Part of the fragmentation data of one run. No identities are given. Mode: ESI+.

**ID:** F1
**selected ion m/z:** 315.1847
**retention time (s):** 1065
              m/e RelativeIntensity
          67.0533                16
          81.0659                 6
          95.0850                 5
         107.0879                 4
         109.1007               100
         110.1025                17
         189.0896                 4
         207.0998                 8
         231.0972                 5
END

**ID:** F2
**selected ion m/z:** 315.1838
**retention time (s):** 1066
              m/e RelativeIntensity
          67.0549                17
          81.0735                13
         109.1001               100
         110.1023                 6
         134.1001                 4
         189.0958                 6
         189.1363                 6
         203.1075                 6
         207.1000                12
         229.1006                 4
         231.0952                 7
         245.1135                 4
END

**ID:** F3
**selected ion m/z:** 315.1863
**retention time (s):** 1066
              m/e RelativeIntensity
          67.0548                22
          81.0687                12
         109.1012               100
         110.1035                 9
         143.0852                 6
         171.0723                 5
         189.0886                 8
         207.1076                14
         215.1071                 6
         231.0992                 5
         232.1012                 8
         237.1306                 5
END

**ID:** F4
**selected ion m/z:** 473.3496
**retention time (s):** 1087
              m/e RelativeIntensity
          95.0876                 7
         121.0996                 7
         135.1190                 7
         175.1476                12
         177.1588                10
         187.1470                 9
         189.1669                12
         191.1776                 8
         201.1673                19
         203.1996                 8
         205.1554                14
         207.1737                18
         208.1802                 8
         247.1709                 7
         301.2173                 7
         409.3360                 9
         425.3712                 6
         427.3560               100
         428.3652                38
         429.3599                 6
         437.3391                17
         455.3520                12
END

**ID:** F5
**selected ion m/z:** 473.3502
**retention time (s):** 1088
              m/e RelativeIntensity
          95.0842                 8
         119.0891                 6
         121.0986                 7
         175.1522                 9
         177.1613                 6
         189.1609                13
         190.1642                 6
         191.1785                 7
         201.1622                21
         203.1772                12
         204.1837                 6
         205.1588                15
         207.1726                26
         215.1779                 9
         233.1506                 7
         247.1684                18
         391.3237                 6
         427.3595               100
         428.3576                30
         430.4437                 6
         437.3403                12
         455.3487                 6
END

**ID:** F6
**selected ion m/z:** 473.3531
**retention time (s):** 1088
              m/e RelativeIntensity
          94.0756                 6
          95.0849                 9
         177.1672                 7
         189.1658                13
         191.1746                 7
         201.1636                18
         202.1617                 6
         203.1748                 8
         205.1617                14
         207.1719                33
         208.1979                 7
         210.2196                 8
         215.1809                10
         247.1658                24
         247.2163                 8
         249.1833                 8
         255.2186                 7
         427.3557               100
         428.3644                41
         437.3367                14
         438.3411                12
         473.3560                14
END

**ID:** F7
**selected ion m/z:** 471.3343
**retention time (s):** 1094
              m/e RelativeIntensity
          95.0809                 7
          97.0570                 5
         121.1001                14
         141.1424                 8
         175.1437                 8
         189.1632                12
         191.1744                 7
         213.1682                 6
         217.1613                 6
         235.1706               100
         236.1744                19
         274.2221                 6
         407.3173                 6
         425.3316                 8
         427.3493                 6
         427.4168                 7
         453.3480                11
END

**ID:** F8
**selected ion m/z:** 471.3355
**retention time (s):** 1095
              m/e RelativeIntensity
         175.1425                 8
         191.1741                14
         207.1801                 5
         209.1879                 5
         217.1632                 5
         235.1678               100
         236.1736                21
         249.1743                 4
         425.3301                 4
         427.3514                 6
         453.3426                 5
END

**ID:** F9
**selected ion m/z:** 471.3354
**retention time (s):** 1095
              m/e RelativeIntensity
         175.1425                 6
         189.1650                 9
         191.1818                14
         192.1830                 6
         217.1575                 6
         235.1676               100
         236.1677                16
         425.3310                 7
         453.3305                 5
END

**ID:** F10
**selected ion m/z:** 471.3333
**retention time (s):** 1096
              m/e RelativeIntensity
         109.1033                 5
         175.1488                 6
         189.1673                 5
         191.1780                20
         203.1786                 5
         217.1613                 7
         235.1682               100
         236.1734                23
         425.3311                10
         426.3501                 4
         453.3420                 5
END

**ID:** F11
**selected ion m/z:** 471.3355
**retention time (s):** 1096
              m/e RelativeIntensity
         123.1161                 4
         175.1550                 4
         189.1642                 6
         191.1806                13
         217.1547                 7
         235.1686               100
         236.1697                16
         425.3376                 9
END

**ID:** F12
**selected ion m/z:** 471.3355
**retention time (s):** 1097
              m/e RelativeIntensity
         175.1490                 4
         189.1616                 6
         191.1789                10
         217.1579                 7
         235.1685               100
         236.1721                16
         425.3448                 6
END

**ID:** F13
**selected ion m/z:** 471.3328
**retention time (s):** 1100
              m/e RelativeIntensity
         189.1642                 6
         191.1792                13
         217.1643                 5
         235.1692               100
         236.1710                19
         425.3455                 7
END

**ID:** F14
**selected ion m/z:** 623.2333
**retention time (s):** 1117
              m/e RelativeIntensity
         175.1464                14
         256.2395                16
         545.2107                31
         605.2342               100
         606.2455                42
         606.3422                20
         607.2498                19
         621.2411                15
END

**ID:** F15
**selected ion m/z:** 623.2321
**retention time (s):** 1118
              m/e RelativeIntensity
         121.1112                17
         159.0927                15
         199.1306                16
         267.2115                17
         303.2234                15
         545.2135                26
         605.2418               100
         606.2526                40
         607.2293                25
         621.2610                17
END

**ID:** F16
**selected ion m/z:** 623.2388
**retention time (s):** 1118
              m/e RelativeIntensity
         545.1981                20
         545.2906                 9
         546.2237                14
         604.5194                 9
         605.2368               100
         606.2458                26
END

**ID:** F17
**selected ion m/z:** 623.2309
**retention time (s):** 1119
              m/e RelativeIntensity
         201.1679                 9
         545.2114                13
         573.2132                 9
         605.2379               100
         606.2405                36
         606.3485                11
         607.2385                13
END

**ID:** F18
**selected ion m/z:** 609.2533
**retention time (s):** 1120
              m/e RelativeIntensity
         183.1245                 6
         270.2592                 5
         301.3474                 6
         591.4390                 7
         609.2585               100
END

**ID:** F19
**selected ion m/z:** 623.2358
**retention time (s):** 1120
              m/e RelativeIntensity
         127.0553                11
         545.2198                16
         573.2130                16
         605.2274               100
         606.2374                22
         606.2969                21
END

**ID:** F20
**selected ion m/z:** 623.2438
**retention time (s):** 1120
              m/e RelativeIntensity
         257.2228                 5
         419.2668                 5
         545.2032                 5
         605.2285                41
         606.2372                15
         607.2460                 8
         623.2532               100
END

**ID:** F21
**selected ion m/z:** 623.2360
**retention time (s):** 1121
              m/e RelativeIntensity
         545.1998                 5
         545.3090                 5
         564.2608                 5
         605.2365                27
         605.3104                15
         606.2502                13
         607.2494                 5
         623.2441               100
END

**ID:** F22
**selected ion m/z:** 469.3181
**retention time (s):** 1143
              m/e RelativeIntensity
         121.1017                 6
         163.1518                 4
         175.1469                 8
         177.1648                10
         187.1474                 4
         189.1608                12
         205.1570                 8
         207.1743                26
         233.1533               100
         234.1607                10
         406.3275                 5
         423.3253                12
         424.3242                 6
         425.3418                 9
END

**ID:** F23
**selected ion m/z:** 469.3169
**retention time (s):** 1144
              m/e RelativeIntensity
         109.0980                 4
         119.0828                 4
         135.1146                 6
         149.1388                 5
         175.1483                 6
         177.1662                 5
         189.1633                 7
         205.1597                10
         207.1744                23
         208.1737                 7
         233.1540               100
         234.1589                15
         235.1729                 6
         423.3197                16
         424.3289                 5
         425.3446                 5
         469.3235                 5
END

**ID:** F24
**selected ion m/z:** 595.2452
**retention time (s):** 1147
              m/e RelativeIntensity
          93.0716                 5
         107.0856                 5
         173.1274                 5
         595.2489               100
END

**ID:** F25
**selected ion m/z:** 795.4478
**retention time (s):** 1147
              m/e RelativeIntensity
         135.1191                 6
         161.1233                 8
         165.1255                 7
         227.1828                 6
         267.2096                 9
         275.2250                 5
         285.2274                10
         303.2322               100
         304.2371                26
         321.2287                 7
         353.2097                 8
         354.2026                 5
         371.2173                21
         372.2288                 5
         475.3217                 5
         476.2346                 5
         596.4226                 5
         673.4446                 7
         674.4576                 5
         692.4330                 5
END

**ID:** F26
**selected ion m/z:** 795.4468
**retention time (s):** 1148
              m/e RelativeIntensity
          81.0683                 5
         123.1164                 7
         135.1171                 6
         175.1444                 6
         184.0668                 5
         205.1895                 5
         227.1716                 6
         257.2378                 7
         259.2088                 5
         267.2090                10
         285.2221                21
         303.2320               100
         303.3174                 8
         304.2336                19
         321.2418                 9
         353.2108                 5
         371.2198                28
         372.2236                10
         389.2223                 8
         389.2759                 5
         475.2362                 5
END

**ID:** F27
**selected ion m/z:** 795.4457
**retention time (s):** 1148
              m/e RelativeIntensity
         123.1164                 4
         159.1126                 5
         161.1380                 5
         267.2069                10
         268.2089                 5
         285.2216                13
         303.2285               100
         304.2336                15
         353.2163                 7
         371.2254                20
         475.3007                 5
         673.4514                 9
         674.4498                 4
END

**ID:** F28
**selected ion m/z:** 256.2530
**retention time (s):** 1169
              m/e RelativeIntensity
          69.0678                12
          71.0463                 9
          71.0854                29
          74.0632                15
          83.0849                23
          88.0751               100
          95.0832                16
         102.0918                75
         109.1006                11
         116.1052                13
         144.1499                10
END

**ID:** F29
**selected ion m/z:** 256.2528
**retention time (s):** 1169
              m/e RelativeIntensity
          71.0847                25
          74.0598                 9
          79.0527                 8
          81.0693                 8
          83.0482                11
          83.0834                10
          86.0583                 8
          88.0752               100
         102.0914                43
         116.1062                26
         144.1343                10
END

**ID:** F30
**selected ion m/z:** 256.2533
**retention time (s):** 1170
              m/e RelativeIntensity
          69.0714                14
          71.0874                20
          72.0440                10
          74.0596                18
          83.0848                12
          85.1027                15
          88.0764               100
          89.0771                11
         100.0756                16
         102.0932                40
         116.1098                11
         121.1142                12
         130.1177                 9
         200.1950                 9
END

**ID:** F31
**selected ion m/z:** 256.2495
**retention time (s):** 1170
              m/e RelativeIntensity
          69.0684                 8
          71.0838                22
          72.0449                 9
          74.0591                26
          81.0683                13
          88.0764               100
          89.0703                10
         102.0939                30
         116.1080                12
         130.1276                 9
         158.1555                10
END

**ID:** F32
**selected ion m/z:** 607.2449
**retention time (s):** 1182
              m/e RelativeIntensity
         133.1039                25
         157.1053                30
         192.1866                32
         547.2294               100
         548.2328                33
         549.2540                27
END

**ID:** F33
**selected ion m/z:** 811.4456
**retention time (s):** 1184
              m/e RelativeIntensity
         123.1164                 5
         267.2113                 6
         285.2223                12
         303.2284               100
         304.2301                18
         509.2326                 6
END

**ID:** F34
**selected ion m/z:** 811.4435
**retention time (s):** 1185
              m/e RelativeIntensity
         267.2082                 7
         268.2184                 5
         285.2196                14
         286.2266                 8
         303.2301               100
         304.2346                21
END

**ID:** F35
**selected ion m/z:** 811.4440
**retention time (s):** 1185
              m/e RelativeIntensity
         121.0988                 8
         135.1500                 4
         153.1318                 6
         161.1347                 7
         193.1404                 4
         227.1733                 5
         257.2263                 6
         259.2079                 8
         267.2117                11
         275.2384                 7
         285.2263                13
         287.2375                 5
         303.2355               100
         304.2325                45
         305.2386                 8
         509.2181                 6
         811.4445                 5
END

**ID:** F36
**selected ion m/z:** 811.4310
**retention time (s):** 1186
              m/e RelativeIntensity
          69.0697                 5
          81.0716                 7
         123.1110                 7
         125.0925                 5
         135.1127                 7
         190.1273                 4
         267.2078                17
         268.2186                 6
         285.2222                19
         286.2241                 5
         301.1968                 4
         303.2309               100
         304.2289                22
         387.2072                 5
         405.2235                 4
         419.2771                 4
         509.2418                 6
         510.2190                 4
END

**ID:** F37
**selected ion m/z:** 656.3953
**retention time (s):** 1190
              m/e RelativeIntensity
         109.1033                 8
         119.0915                 7
         123.1154                 6
         133.0993                12
         135.1136                10
         151.0708                 6
         177.0947                13
         179.1829                 7
         187.1454                15
         191.1326                 6
         215.1402                12
         233.1534                57
         234.1502                11
         257.2398                 7
         273.2186                 5
         285.2157                22
         286.2209                 5
         303.2349               100
         304.2318                15
         407.2444                20
         407.3438                 6
         408.2509                 6
END

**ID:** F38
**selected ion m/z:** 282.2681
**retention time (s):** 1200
              m/e RelativeIntensity
          67.0545                14
          69.0693                99
          71.0848                26
          72.0812                16
          79.0548                16
          81.0696                40
          83.0850               100
          86.0609                16
          93.0705                21
          95.0848                45
          97.0645                33
          97.0999                85
         100.0767                30
         107.0858                31
         109.1004                25
         111.0792                33
         111.1168                18
         114.0921                30
         121.1002                23
         128.1085                16
         135.1190                16
         149.1322                23
END

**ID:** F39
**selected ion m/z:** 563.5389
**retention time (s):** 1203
              m/e RelativeIntensity
          81.0734                 6
         149.1261                 8
         247.2522                 5
         265.2495                11
         282.2785               100
         283.2782                24
END

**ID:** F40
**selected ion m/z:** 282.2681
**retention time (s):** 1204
              m/e RelativeIntensity
          67.0532                12
          69.0691                93
          71.0856                43
          79.0562                14
          81.0691                47
          83.0847               100
          85.0999                23
          86.0585                17
          93.0701                21
          95.0859                38
          97.0638                27
          97.1006                59
         100.0756                41
         107.0837                28
         111.0811                11
         111.1166                18
         114.0901                36
         121.1005                30
         125.0960                14
         128.1072                10
         135.1170                20
         149.1334                12
END

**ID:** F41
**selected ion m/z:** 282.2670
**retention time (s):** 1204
              m/e RelativeIntensity
          69.0695               100
          71.0841                29
          79.0531                13
          81.0688                24
          83.0857                84
          84.0893                15
          86.0600                21
          93.0701                24
          95.0852                37
          97.0652                20
          97.1022                54
         100.0754                45
         107.0865                16
         109.1011                15
         111.0814                22
         111.1162                22
         114.0918                29
         121.1014                25
         128.1049                12
         135.1151                19
         139.1102                12
         149.1311                17
END

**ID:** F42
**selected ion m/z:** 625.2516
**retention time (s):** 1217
              m/e RelativeIntensity
         145.1051                66
         234.2189                76
         466.2774                95
         492.2310                82
         538.2579                97
         539.2648                76
         539.3536                78
         565.2494                84
         607.2390                91
         608.2460               100
END

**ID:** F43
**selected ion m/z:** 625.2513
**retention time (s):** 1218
              m/e RelativeIntensity
         299.2224                27
         318.2168                23
         493.2410                22
         521.2721                24
         538.2574               100
         539.2857                21
         565.2420                33
         566.2412                51
         581.2689                23
         607.2361                21
         607.2906                27
         608.2703                21
         608.3559                20
END

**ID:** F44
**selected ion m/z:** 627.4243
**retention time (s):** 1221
              m/e RelativeIntensity
         109.0599                 6
         119.0834                 8
         137.1288                 9
         165.0447                 7
         204.1676                 6
         221.1169                13
         233.1280                 7
         268.2474                 6
         285.2253                 8
         285.2966                 6
         303.2294                36
         304.2312                12
         321.2591                 8
         520.9418                 6
         538.2461                11
         581.2720                 7
         582.2551                 8
         608.2962                 7
         625.2567               100
         625.4581                 9
END

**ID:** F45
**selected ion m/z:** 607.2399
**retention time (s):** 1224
              m/e RelativeIntensity
         121.0896               100
         547.2430                94
END

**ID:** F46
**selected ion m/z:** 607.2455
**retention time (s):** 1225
              m/e RelativeIntensity
         143.0892                 7
         269.2533                 5
         289.1815                 7
         511.4783                 6
         607.2469               100
END

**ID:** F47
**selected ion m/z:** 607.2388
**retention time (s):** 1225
              m/e RelativeIntensity
         219.1662                 7
         549.3140                 5
         607.2475               100
END

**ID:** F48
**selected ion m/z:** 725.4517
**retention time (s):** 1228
              m/e RelativeIntensity
         107.1020                 4
         109.0665                 5
         123.0769                 6
         135.1170                 8
         161.1327                 9
         163.1427                 8
         179.1440                 4
         187.1449                 6
         211.1583                 4
         212.1515                 7
         225.1625                 6
         243.1751                 5
         257.2176                 6
         259.2105                 6
         267.2127                 9
         275.2321                 6
         285.2184                18
         286.2227                 9
         301.2116                22
         302.2187                10
         303.2318               100
         304.2344                15
END

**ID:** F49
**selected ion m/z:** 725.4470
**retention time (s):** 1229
              m/e RelativeIntensity
          81.0690                14
         119.0906                 6
         121.1007                 5
         135.1147                 4
         149.1277                 4
         161.1339                 7
         177.1564                 7
         179.1394                 6
         225.1588                 5
         267.2070                13
         268.2159                 4
         284.2050                 4
         285.2245                17
         301.2155                16
         302.2156                10
         303.2299               100
         304.2366                25
         305.2417                11
         319.2302                 5
END

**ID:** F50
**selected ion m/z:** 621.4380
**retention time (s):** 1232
              m/e RelativeIntensity
         109.1019                 9
         131.0874                15
         133.1017                10
         157.0963                 9
         159.1181                11
         161.1297                 7
         199.1485                10
         201.1610                14
         227.1832                 8
         243.1969                13
         245.1508                 9
         255.2119                25
         257.2246                32
         273.2208                34
         285.2172                42
         286.2230                10
         301.2121                35
         302.2297                 8
         585.4261                 9
         603.4354               100
         604.4445                53
         605.4222                16
END

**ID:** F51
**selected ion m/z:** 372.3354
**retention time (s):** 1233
              m/e RelativeIntensity
          62.0604               100
          63.0643                 7
          69.0713                15
          70.0301                10
          71.0838                 6
          81.0698                 8
          83.0851                18
          85.1024                 8
          88.0379                28
          95.0856                10
          97.1015                19
         107.0868                 9
         111.1143                14
         121.0993                 9
         135.1164                11
         275.2734                 7
         312.3290                 8
         336.3260                10
         337.3073                21
         338.3093                 6
         354.3353                46
         355.3516                10
END

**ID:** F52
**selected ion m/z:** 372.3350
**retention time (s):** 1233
              m/e RelativeIntensity
          60.0476                 5
          62.0600               100
          69.0686                13
          70.0284                24
          71.0856                 7
          81.0678                 8
          83.0829                25
          85.0984                14
          88.0384                42
          95.0865                13
          97.1008                17
         109.1013                 5
         111.0774                 6
         111.1171                 6
         121.1005                 9
         135.1199                15
         275.2755                 7
         312.3232                 6
         336.3282                15
         337.3127                17
         354.3331                45
         355.3381                16
END

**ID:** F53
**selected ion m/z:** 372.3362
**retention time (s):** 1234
              m/e RelativeIntensity
          62.0603               100
          69.0690                14
          70.0288                18
          71.0858                10
          81.0689                15
          83.0860                18
          85.1003                 7
          88.0388                37
          95.0849                12
          97.0645                 6
          97.0995                24
         109.1019                 5
         111.1162                15
         121.1011                13
         135.1158                10
         149.1328                 5
         275.2677                 6
         336.3248                20
         337.3196                14
         338.3164                 7
         354.3333                62
         355.3560                10
END

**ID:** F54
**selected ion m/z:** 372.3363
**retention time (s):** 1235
              m/e RelativeIntensity
          62.0603               100
          67.0552                 5
          69.0704                10
          70.0288                20
          71.0862                10
          81.0693                11
          83.0852                17
          85.0996                 8
          88.0393                51
          93.0666                 5
          95.0840                12
          97.1005                17
         107.0868                 7
         109.1014                 5
         111.1154                 9
         121.1018                16
         135.1158                13
         275.2751                 6
         336.3268                19
         337.3097                10
         354.3359                48
         355.3359                13
END

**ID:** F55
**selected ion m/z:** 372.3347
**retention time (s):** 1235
              m/e RelativeIntensity
          62.0602               100
          69.0698                12
          70.0285                10
          71.0864                 8
          83.0841                23
          85.0994                 5
          88.0391                32
          93.0696                 6
          95.0851                10
          97.0653                 6
          97.1015                12
         107.0861                 5
         111.1167                 9
         121.1037                14
         135.1185                10
         149.1313                 5
         275.2666                 6
         312.3254                 6
         336.3261                16
         337.3128                15
         354.3359                46
         355.3351                13
END

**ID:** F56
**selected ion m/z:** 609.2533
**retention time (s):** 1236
              m/e RelativeIntensity
         197.1419                19
         209.1343                24
         377.2800                20
         531.2379                45
         559.2343                19
         591.2717               100
         592.2509                51
         592.3286                30
         607.4122                23
END

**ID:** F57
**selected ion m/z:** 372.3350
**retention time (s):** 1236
              m/e RelativeIntensity
          62.0602               100
          67.0557                 5
          69.0706                15
          70.0293                12
          71.0859                 7
          81.0683                 6
          83.0851                21
          85.1000                 6
          88.0392                32
          93.0694                 6
          95.0845                 9
          97.0636                 5
          97.1046                 9
         107.0822                 5
         109.1038                 7
         121.0987                11
         135.1178                16
         275.2723                 4
         336.3333                19
         337.3165                12
         354.3342                54
         355.3368                 9
END

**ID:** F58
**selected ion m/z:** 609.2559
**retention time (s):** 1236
              m/e RelativeIntensity
         531.2184                14
         531.2801                11
         532.2301                21
         559.2299                13
         591.2578               100
         592.2537                31
END

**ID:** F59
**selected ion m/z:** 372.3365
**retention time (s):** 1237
              m/e RelativeIntensity
          62.0606               100
          69.0686                12
          70.0290                15
          71.0843                15
          81.0691                14
          83.0861                31
          85.0985                12
          88.0384                48
          93.0725                 7
          95.0849                11
          97.0653                 7
          97.1012                28
         109.0988                 9
         111.1161                15
         121.1031                20
         125.1301                 9
         135.1179                11
         293.2854                 7
         336.3352                12
         337.3171                18
         354.3346                72
         355.3356                14
END

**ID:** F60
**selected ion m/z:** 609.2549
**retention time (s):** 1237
              m/e RelativeIntensity
         372.3558                 6
         426.7360                 5
         477.2267                 5
         521.2567                 5
         526.9738                 6
         531.2364                16
         532.2215                 7
         549.2546                 8
         550.2511                 9
         559.2760                 9
         560.2425                12
         591.2537               100
         592.2633                39
         593.2800                14
END

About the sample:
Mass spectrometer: micrOTOF-Q II
Preparation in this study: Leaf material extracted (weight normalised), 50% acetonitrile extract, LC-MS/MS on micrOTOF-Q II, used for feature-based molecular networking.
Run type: pooled QC
Data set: Plant tribe Myoporeae: 291 species and subspecies
Keywords: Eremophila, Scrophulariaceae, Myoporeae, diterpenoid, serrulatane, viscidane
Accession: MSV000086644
